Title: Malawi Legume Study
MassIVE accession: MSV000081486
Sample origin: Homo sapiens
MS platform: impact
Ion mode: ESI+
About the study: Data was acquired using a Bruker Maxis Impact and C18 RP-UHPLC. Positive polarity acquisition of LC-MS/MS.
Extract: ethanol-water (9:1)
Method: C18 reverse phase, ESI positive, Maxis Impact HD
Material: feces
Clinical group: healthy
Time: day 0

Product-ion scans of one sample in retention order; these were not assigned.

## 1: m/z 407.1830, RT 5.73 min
95.048;12
184.072;18
186.121;15
214.016;9
273.050;11
292.264;11
336.874;14
343.200;10
352.045;12
407.179;100

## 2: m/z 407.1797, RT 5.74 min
140.109;10
194.131;12
218.053;10
229.150;10
317.104;10
339.215;12
345.133;8
372.016;10
393.664;9
407.183;100

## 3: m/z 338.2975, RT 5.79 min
163.017;58
203.110;47
210.054;54
241.963;53
264.970;58
278.282;47
288.740;59
320.269;100
320.293;90
336.693;61

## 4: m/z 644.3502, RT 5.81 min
213.965;23
243.020;16
317.063;22
539.274;92
540.277;21
557.283;100
558.288;33
593.308;16
598.307;24
616.326;18

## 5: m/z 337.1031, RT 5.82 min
209.051;7
252.093;8
270.124;8
270.727;7
298.271;7
320.296;17
331.211;8
335.161;7
335.212;11
337.105;100

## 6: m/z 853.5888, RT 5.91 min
308.172;13
337.243;12
441.200;11
480.465;11
525.128;9
546.975;9
565.010;9
603.227;9
851.555;12
853.582;100

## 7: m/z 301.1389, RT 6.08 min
112.992;6
136.106;5
167.948;3
172.957;11
211.076;4
216.980;4
271.085;4
299.167;7
299.309;5
301.138;100

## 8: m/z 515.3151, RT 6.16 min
104.108;65
184.071;18
313.273;16
356.056;13
363.261;12
416.010;12
459.242;100
460.253;20
513.317;15
515.319;52

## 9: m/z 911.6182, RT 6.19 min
104.108;8
317.060;9
461.133;9
489.819;8
519.320;8
675.122;11
693.970;7
731.501;7
909.283;9
911.631;100

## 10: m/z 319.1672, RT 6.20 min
97.106;9
102.091;10
167.975;10
272.843;10
283.166;13
283.971;11
293.163;16
306.023;10
313.095;9
319.166;100

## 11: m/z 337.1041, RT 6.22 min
149.009;16
179.065;8
182.173;11
213.006;7
221.125;7
240.297;8
263.997;8
292.951;9
315.212;9
337.100;100

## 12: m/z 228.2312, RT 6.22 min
90.975;5
102.093;15
109.068;6
111.117;5
217.110;8
222.940;7
223.020;5
228.228;100

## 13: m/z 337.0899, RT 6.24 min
124.081;82
147.837;59
180.105;59
194.117;100
220.016;59
227.055;59
275.999;85
296.094;67
299.132;64
319.075;62

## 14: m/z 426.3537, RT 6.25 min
85.030;24
144.102;4
149.152;4
365.273;3
374.193;4
408.237;4
414.248;4
424.287;5
424.341;47
426.358;100

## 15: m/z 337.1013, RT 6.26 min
132.101;10
154.938;11
161.144;8
183.098;7
235.171;7
301.220;10
313.010;10
329.676;9
335.146;7
337.102;100

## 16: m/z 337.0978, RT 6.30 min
161.060;7
175.021;12
210.970;8
261.166;9
291.286;8
319.181;10
321.162;8
321.211;9
331.209;9
337.102;100

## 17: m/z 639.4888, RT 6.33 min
321.210;18
339.220;89
340.224;20
341.222;5
355.225;3
357.229;91
358.234;12
375.240;30
376.244;9
639.488;100

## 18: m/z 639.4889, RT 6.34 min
321.213;18
339.221;81
340.225;19
345.231;5
357.231;100
358.231;17
375.242;55
376.246;13
449.737;5
639.487;89

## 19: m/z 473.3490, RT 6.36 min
154.944;6
309.224;7
311.132;8
323.091;6
324.195;6
337.206;7
375.235;7
379.212;10
464.345;11
473.347;100

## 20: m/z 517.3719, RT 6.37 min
117.049;3
215.018;4
230.889;3
302.711;4
429.238;3
433.206;4
437.335;3
514.699;3
515.319;4
517.372;100

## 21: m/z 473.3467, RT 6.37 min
117.091;4
117.992;4
140.068;6
155.077;4
284.331;4
303.179;4
310.080;5
471.242;5
471.345;5
473.344;100

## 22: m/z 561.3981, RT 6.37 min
151.021;7
154.939;7
172.955;7
184.075;8
242.287;7
248.157;8
343.237;7
358.093;7
542.827;8
561.397;100

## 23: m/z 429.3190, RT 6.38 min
85.031;15
86.033;4
158.991;4
361.234;6
367.266;5
404.865;6
410.335;5
426.359;25
427.362;32
429.320;100

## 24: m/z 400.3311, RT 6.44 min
85.031;100
144.099;8
195.021;6
210.013;6
239.238;11
341.264;8
354.045;6
359.243;6
398.304;8
398.349;14

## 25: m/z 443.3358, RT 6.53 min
84.081;11
95.012;8
136.056;10
177.814;11
214.913;8
231.040;9
274.999;13
384.390;16
423.180;10
443.333;100

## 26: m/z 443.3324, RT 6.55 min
85.031;9
89.064;10
289.097;11
289.744;8
309.155;10
313.224;9
326.896;8
357.909;8
429.291;10
443.335;100

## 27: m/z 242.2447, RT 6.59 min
83.974;18
85.103;15
153.120;12
163.002;12
171.010;19
177.986;18
182.096;16
203.088;28
236.060;33
242.241;100

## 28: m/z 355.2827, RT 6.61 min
95.016;7
101.045;8
129.075;5
211.119;6
280.162;6
283.143;7
324.324;8
331.300;11
337.228;6
355.280;100

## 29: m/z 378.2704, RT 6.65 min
83.087;15
95.016;12
106.050;14
116.998;11
177.004;13
181.157;10
210.119;12
221.194;24
376.241;14
378.268;100

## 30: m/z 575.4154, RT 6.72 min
202.163;7
234.949;6
238.081;7
283.973;7
382.160;9
400.851;7
498.607;7
532.355;11
568.620;11
575.413;100

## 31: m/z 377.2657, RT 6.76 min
89.061;31
151.096;5
195.123;32
218.957;5
289.227;5
336.981;6
337.239;6
367.052;10
368.206;6
377.264;100

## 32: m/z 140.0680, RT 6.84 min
80.951;6
96.080;7
111.963;5
114.087;16
116.971;6
140.068;100

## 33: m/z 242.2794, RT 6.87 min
85.102;8
165.134;8
182.960;11
184.980;7
242.283;100

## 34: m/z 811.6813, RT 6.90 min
124.994;3
146.983;4
184.073;100
264.265;5
274.124;6
394.179;4
552.541;5
631.634;5
809.649;6
811.678;10

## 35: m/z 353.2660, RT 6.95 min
79.024;6
117.074;5
162.112;8
171.118;5
271.237;6
293.150;7
327.243;5
331.299;8
351.267;5
353.263;100

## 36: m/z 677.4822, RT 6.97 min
152.084;6
242.136;6
414.131;7
422.677;6
510.144;9
537.486;9
538.522;42
539.537;20
540.492;7
677.487;100

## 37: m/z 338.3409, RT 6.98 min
121.102;23
135.008;17
184.168;20
204.230;21
254.241;23
256.088;22
311.188;32
326.721;22
336.283;18
338.339;100

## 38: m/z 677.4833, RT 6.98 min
162.107;6
341.900;5
425.816;9
476.572;6
487.279;6
537.495;9
538.503;21
539.523;13
621.482;7
677.483;100

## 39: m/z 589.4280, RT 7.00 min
163.151;6
170.951;5
266.150;4
357.128;5
425.728;5
456.252;6
534.213;5
586.377;5
586.473;5
589.427;100

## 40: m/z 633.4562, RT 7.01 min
256.087;5
264.273;7
274.083;7
459.008;6
519.291;4
567.327;5
609.301;6
631.409;5
631.470;5
633.458;100

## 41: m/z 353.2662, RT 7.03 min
75.029;4
131.089;6
184.074;10
196.999;4
311.761;5
331.182;4
331.300;15
331.762;4
351.256;5
353.267;100

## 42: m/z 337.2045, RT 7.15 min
132.948;20
171.007;20
185.014;22
189.025;18
203.024;20
215.122;20
237.037;17
301.133;21
335.177;23
337.204;100

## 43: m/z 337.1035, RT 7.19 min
84.963;6
149.133;7
153.016;7
187.003;6
278.896;6
299.910;8
303.272;6
326.255;7
335.214;6
337.104;100

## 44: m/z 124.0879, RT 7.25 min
107.063;4
116.973;7
124.088;100

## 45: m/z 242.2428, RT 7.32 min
113.134;8
182.902;17
225.119;9
242.246;100

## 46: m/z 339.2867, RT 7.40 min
149.132;5
153.094;7
163.072;6
164.145;7
320.163;6
336.982;6
337.060;7
337.105;79
337.287;5
339.286;100

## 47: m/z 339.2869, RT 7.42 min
139.113;12
203.060;11
266.252;13
316.835;9
321.195;14
321.318;11
331.217;9
337.102;100
337.281;14
339.283;66

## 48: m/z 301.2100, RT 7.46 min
84.090;4
85.104;5
111.080;3
240.224;3
240.246;5
257.247;9
258.247;20
259.257;7
276.265;11
301.211;100

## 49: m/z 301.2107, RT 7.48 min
85.104;3
89.061;4
239.234;3
240.238;7
241.244;3
258.251;26
259.264;5
276.261;6
299.272;3
301.211;100

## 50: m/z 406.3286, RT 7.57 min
121.064;7
155.009;12
203.058;6
221.169;7
250.177;9
339.220;33
360.327;12
361.329;6
373.021;8
406.326;100

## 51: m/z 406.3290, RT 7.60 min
102.971;4
155.005;4
184.074;10
238.002;4
264.265;3
265.261;3
339.223;7
360.321;16
361.323;4
406.329;100

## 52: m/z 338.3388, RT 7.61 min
83.085;76
125.131;100
128.099;61
200.954;82
202.013;55
205.019;61
264.143;64
272.879;67
298.095;70
338.342;94

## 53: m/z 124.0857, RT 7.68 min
78.037;4
116.970;4
124.086;100

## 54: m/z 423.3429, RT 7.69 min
85.029;7
132.071;8
175.139;8
178.140;8
237.049;6
244.208;6
284.898;6
383.249;6
421.235;23
423.342;100

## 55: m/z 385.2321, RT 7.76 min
82.948;9
83.052;15
113.063;9
118.088;10
153.002;11
211.025;8
264.268;8
324.194;14
324.329;9
385.235;100

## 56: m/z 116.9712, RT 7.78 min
74.940;90
92.949;49
102.946;37
110.963;37
112.953;34
116.971;100

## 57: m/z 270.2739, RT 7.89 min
81.072;51
117.114;94
184.892;97
211.047;51
226.784;100

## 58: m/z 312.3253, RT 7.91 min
88.075;4
135.041;5
149.061;6
170.185;3
190.033;3
190.100;4
229.106;5
256.223;4
294.082;4
312.323;100

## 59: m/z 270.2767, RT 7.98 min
83.088;10
93.073;4
151.033;3
189.042;4
252.270;5
270.277;100

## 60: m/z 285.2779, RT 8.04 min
85.068;7
85.104;17
89.061;18
97.103;21
117.087;7
139.112;8
194.874;9
229.220;8
261.895;9
285.275;100

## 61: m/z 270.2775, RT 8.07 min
128.108;5
184.984;7
193.142;6
228.875;5
251.164;7
252.266;9
258.858;5
270.276;100

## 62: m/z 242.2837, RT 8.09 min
171.012;4
184.889;6
195.088;4
201.984;12
207.137;6
215.206;8
223.209;6
235.992;5
242.282;100

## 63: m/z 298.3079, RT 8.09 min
115.967;4
167.142;4
184.885;10
198.074;5
228.229;4
257.236;4
261.224;4
282.281;5
298.309;100

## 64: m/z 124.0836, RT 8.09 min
83.059;7
107.062;4
116.970;2
124.087;100

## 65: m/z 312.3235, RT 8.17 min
97.105;9
125.067;5
158.964;7
172.115;4
184.888;11
242.832;6
287.043;5
293.200;6
312.326;100

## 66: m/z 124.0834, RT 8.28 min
89.906;2
97.080;2
115.965;3
124.087;100

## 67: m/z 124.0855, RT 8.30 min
101.950;3
107.064;4
112.034;3
124.087;100

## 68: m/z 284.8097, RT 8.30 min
97.104;62
127.113;70
145.025;100
167.032;98
192.870;62
220.861;57
235.900;60
245.876;57
261.896;68
283.259;82

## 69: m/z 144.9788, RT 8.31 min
103.050;10
116.973;4
119.977;5
121.966;100
123.968;5
133.977;4
135.968;5
144.982;31

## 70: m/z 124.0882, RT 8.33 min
83.064;4
103.945;2
116.972;2
122.072;2
124.086;100

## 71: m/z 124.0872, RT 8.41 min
83.064;6
107.062;1
115.964;2
116.973;4
124.086;100

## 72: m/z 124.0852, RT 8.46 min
83.061;1
116.973;3
124.087;100

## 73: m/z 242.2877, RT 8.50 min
85.102;56
90.980;64
99.115;52
127.069;52
143.084;60
179.975;40
184.886;100

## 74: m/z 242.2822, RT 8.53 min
154.186;8
242.282;100

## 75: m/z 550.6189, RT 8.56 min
117.091;65
191.906;87
239.997;79
296.249;100
298.344;65
446.675;56
461.826;54
467.006;63
543.630;67
546.109;83

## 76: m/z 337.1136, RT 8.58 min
83.088;67
86.062;61
89.063;78
113.133;61
184.884;64
224.872;75
244.784;89
268.258;69
310.885;64
319.253;100

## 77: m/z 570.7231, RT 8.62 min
186.884;18
229.145;15
233.173;14
300.282;21
302.815;15
337.317;17
466.814;16
567.398;21
568.566;22
570.722;100

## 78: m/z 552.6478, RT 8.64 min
100.079;5
184.890;9
216.923;5
296.256;5
296.334;5
298.346;17
379.171;5
385.721;6
387.101;5
550.628;100

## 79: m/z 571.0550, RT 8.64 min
164.010;35
167.084;43
186.119;40
200.943;43
247.832;43
282.274;35
300.290;61
301.275;34
450.263;39
568.573;100

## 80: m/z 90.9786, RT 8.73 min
87.991;59
88.005;100
89.006;17

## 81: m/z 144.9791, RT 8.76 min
103.955;5
104.044;3
118.071;2
118.981;2
121.944;3
121.966;100
123.965;6
131.961;24
144.979;22

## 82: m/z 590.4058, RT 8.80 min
90.978;7
184.890;9
190.901;9
226.949;10
264.272;20
311.314;7
587.551;100
587.829;7
588.548;53
590.400;94

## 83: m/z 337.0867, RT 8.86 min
107.088;48
142.157;60
190.896;45
214.108;42
219.132;52
223.896;82
288.750;100
334.894;40

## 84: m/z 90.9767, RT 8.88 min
88.004;100
89.002;89

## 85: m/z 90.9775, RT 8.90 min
88.008;100
89.005;51

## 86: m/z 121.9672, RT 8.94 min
82.068;9
94.069;13
121.966;100

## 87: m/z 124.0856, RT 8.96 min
83.001;1
83.060;4
84.049;1
84.083;1
97.069;1
99.951;1
107.064;1
109.955;1
116.973;2
124.087;100

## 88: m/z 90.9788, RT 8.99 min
78.998;88
88.007;100

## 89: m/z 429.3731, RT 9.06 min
90.979;100
158.965;17
165.091;57
190.903;22
226.948;90
230.089;10
233.048;10
427.246;10
427.313;17
429.367;72

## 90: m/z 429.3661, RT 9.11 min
90.978;100
165.088;29
165.117;9
190.910;14
219.135;20
226.948;34
233.153;14
258.952;13
427.294;31
429.368;56

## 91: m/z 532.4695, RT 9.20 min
90.976;14
135.003;10
158.962;39
184.888;15
211.087;10
226.950;100
284.814;15
318.793;12
328.878;10
530.356;14

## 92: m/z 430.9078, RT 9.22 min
90.978;15
158.959;18
165.090;35
184.887;11
203.107;13
226.949;100
320.858;15
429.276;14
429.309;11
429.368;28

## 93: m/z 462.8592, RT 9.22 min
90.977;55
125.023;9
158.963;87
159.965;13
184.888;14
185.873;9
226.950;100
229.076;9
326.873;10
460.354;12

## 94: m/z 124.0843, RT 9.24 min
115.961;1
116.972;1
124.087;100

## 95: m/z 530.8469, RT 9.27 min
90.978;35
158.963;20
189.051;9
190.899;29
226.952;100
228.982;7
343.271;10
352.791;9
362.938;7
378.070;9

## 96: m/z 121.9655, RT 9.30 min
76.918;8
103.951;9
121.966;100

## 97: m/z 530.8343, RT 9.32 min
90.978;19
158.962;30
190.868;13
190.902;26
209.917;16
226.947;100
227.955;14
271.933;9
302.830;9
365.163;9

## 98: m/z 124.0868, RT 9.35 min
122.970;1
123.058;2
123.091;14
123.965;7
124.042;2
124.087;100

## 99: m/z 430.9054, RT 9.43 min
90.979;43
121.104;6
138.092;7
158.963;28
182.889;6
184.886;16
226.948;100
384.978;7
429.283;9
429.329;15

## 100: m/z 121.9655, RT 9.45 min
105.073;7
121.966;100
